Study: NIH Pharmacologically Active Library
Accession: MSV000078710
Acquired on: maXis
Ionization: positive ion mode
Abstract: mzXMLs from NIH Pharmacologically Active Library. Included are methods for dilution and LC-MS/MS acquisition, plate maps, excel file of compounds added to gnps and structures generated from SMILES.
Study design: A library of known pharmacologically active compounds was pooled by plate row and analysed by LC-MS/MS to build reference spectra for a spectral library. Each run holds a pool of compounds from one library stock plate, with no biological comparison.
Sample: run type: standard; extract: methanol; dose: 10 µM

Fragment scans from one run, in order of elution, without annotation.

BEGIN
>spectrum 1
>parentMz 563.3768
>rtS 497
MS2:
563.378(100)
525.303(44)
561.331(39)
560.380(32)
561.390(27)
561.292(25)
171.052(23)
282.289(23)
149.140(20)
110.104(20)
END

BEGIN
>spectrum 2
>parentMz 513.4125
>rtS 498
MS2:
513.410(100)
510.331(7)
318.788(7)
178.123(7)
206.108(6)
269.169(6)
153.096(6)
212.140(6)
258.857(6)
133.088(6)
END

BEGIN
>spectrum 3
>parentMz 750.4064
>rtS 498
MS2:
709.375(100)
710.380(53)
711.378(44)
712.390(22)
693.343(15)
713.391(14)
711.969(10)
489.163(9)
447.148(9)
694.366(8)
END

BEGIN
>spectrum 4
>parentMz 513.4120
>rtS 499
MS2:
513.409(100)
289.792(8)
223.933(8)
300.232(8)
352.174(8)
472.248(7)
131.086(7)
309.069(7)
423.482(7)
211.069(7)
END

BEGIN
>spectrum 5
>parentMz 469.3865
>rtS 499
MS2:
469.384(100)
408.262(9)
466.324(8)
202.124(8)
185.121(8)
299.129(8)
305.111(8)
140.146(8)
193.940(8)
246.128(7)
END

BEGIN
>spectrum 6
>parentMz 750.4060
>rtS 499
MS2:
709.380(100)
711.373(36)
710.383(35)
693.343(25)
712.377(23)
694.354(16)
416.264(10)
695.353(8)
487.171(8)
406.936(8)
END

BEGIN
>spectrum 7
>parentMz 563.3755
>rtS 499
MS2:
563.376(100)
561.393(30)
561.498(27)
506.346(24)
95.073(23)
332.994(23)
477.792(22)
256.209(21)
111.119(20)
165.076(19)
END

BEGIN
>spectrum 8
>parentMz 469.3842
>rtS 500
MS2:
469.384(100)
419.360(22)
359.265(21)
153.020(19)
467.782(19)
427.312(18)
123.119(16)
357.343(16)
149.125(16)
413.313(16)
END

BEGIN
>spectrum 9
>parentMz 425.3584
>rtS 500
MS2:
425.356(100)
423.332(27)
107.072(20)
147.018(18)
226.143(17)
227.179(17)
174.992(15)
293.139(15)
140.145(14)
191.123(14)
END

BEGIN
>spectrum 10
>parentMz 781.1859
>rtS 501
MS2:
781.184(100)
285.005(35)
359.027(32)
122.095(29)
779.522(26)
194.190(24)
271.208(24)
473.807(24)
361.022(24)
744.002(23)
END

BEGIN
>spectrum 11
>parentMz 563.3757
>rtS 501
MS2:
563.377(100)
561.383(45)
561.497(15)
391.306(12)
147.120(11)
529.509(11)
538.884(11)
112.112(11)
211.196(11)
231.932(11)
END

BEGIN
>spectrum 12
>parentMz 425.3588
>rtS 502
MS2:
423.324(100)
407.294(42)
377.247(16)
408.297(14)
391.264(12)
375.233(10)
352.237(9)
392.265(9)
388.159(8)
393.280(7)
END

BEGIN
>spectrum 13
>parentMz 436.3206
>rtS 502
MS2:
436.320(100)
380.254(19)
420.285(9)
421.295(9)
364.228(8)
381.272(7)
184.891(5)
406.279(5)
350.211(5)
365.231(5)
END

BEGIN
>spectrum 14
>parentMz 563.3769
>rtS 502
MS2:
563.376(100)
561.393(32)
560.492(15)
457.359(15)
474.812(15)
337.100(13)
326.773(12)
158.967(12)
167.115(12)
452.240(12)
END

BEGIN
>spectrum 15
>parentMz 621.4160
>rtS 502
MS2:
621.415(100)
619.392(54)
331.086(19)
426.699(19)
124.093(18)
291.886(18)
619.072(18)
619.899(18)
169.001(18)
555.162(18)
END

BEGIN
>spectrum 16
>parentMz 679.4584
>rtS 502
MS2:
679.452(100)
677.455(29)
597.961(18)
342.220(16)
677.906(16)
188.169(16)
150.123(15)
352.652(14)
266.992(14)
676.480(14)
END

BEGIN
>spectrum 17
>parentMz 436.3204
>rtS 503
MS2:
436.319(100)
380.257(16)
420.288(12)
406.273(11)
421.297(6)
381.265(5)
364.229(5)
351.217(5)
378.239(3)
325.200(2)
END

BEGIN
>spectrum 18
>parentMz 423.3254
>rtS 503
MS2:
423.325(100)
407.293(28)
391.261(11)
408.296(10)
393.279(7)
409.304(5)
351.227(5)
159.026(4)
394.287(4)
377.244(3)
END

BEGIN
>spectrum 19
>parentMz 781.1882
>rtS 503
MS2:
781.181(100)
694.000(40)
778.532(33)
779.519(22)
223.066(15)
483.294(15)
283.052(15)
267.994(15)
299.053(14)
778.044(14)
END

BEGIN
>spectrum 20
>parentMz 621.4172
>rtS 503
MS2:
621.421(100)
619.398(32)
265.136(16)
240.191(15)
259.206(15)
619.418(15)
603.009(14)
111.124(14)
619.909(14)
616.351(13)
END

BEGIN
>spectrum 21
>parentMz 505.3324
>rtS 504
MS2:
505.332(100)
149.099(29)
191.102(28)
400.243(26)
200.109(24)
121.105(23)
177.168(23)
502.466(23)
144.077(22)
381.113(22)
END

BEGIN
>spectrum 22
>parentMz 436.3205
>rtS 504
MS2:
436.317(100)
380.258(23)
381.258(15)
420.291(14)
364.277(12)
421.300(12)
130.995(8)
413.981(8)
370.013(8)
393.258(8)
END

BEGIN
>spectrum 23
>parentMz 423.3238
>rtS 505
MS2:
407.293(100)
423.323(82)
365.237(71)
366.238(54)
150.026(46)
408.274(35)
379.247(34)
329.206(33)
114.979(29)
310.179(27)
END

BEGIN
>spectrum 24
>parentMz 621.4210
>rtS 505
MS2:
621.417(100)
619.468(15)
602.628(15)
511.775(14)
459.289(14)
532.329(14)
574.379(14)
619.419(14)
219.131(13)
440.964(13)
END

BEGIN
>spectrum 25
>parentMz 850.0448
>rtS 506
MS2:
808.002(100)
808.997(52)
356.081(32)
583.971(31)
299.062(30)
230.933(26)
720.814(23)
616.242(23)
675.971(23)
808.074(23)
END

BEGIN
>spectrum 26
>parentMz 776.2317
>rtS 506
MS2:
355.071(100)
299.063(94)
359.032(82)
223.063(68)
341.019(64)
300.063(60)
356.071(58)
281.053(55)
693.982(54)
285.009(53)
END

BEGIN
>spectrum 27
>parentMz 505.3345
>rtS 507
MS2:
505.328(100)
317.251(20)
503.320(18)
184.117(17)
183.173(16)
248.178(16)
457.325(15)
499.801(15)
502.372(15)
123.113(15)
END

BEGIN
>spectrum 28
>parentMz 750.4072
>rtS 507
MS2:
709.376(100)
711.376(41)
710.380(39)
693.345(13)
695.345(13)
712.380(11)
387.207(7)
694.354(6)
521.213(5)
269.089(5)
END

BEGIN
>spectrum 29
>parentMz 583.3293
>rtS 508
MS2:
581.349(100)
581.286(55)
47.932(49)
117.054(49)
255.941(44)
475.355(43)
581.479(42)
123.093(41)
216.177(41)
581.380(41)
END

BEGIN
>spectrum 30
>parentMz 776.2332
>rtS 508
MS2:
355.068(100)
359.028(87)
299.061(67)
356.075(65)
223.059(62)
371.099(54)
225.036(52)
285.010(45)
281.045(44)
341.018(41)
END
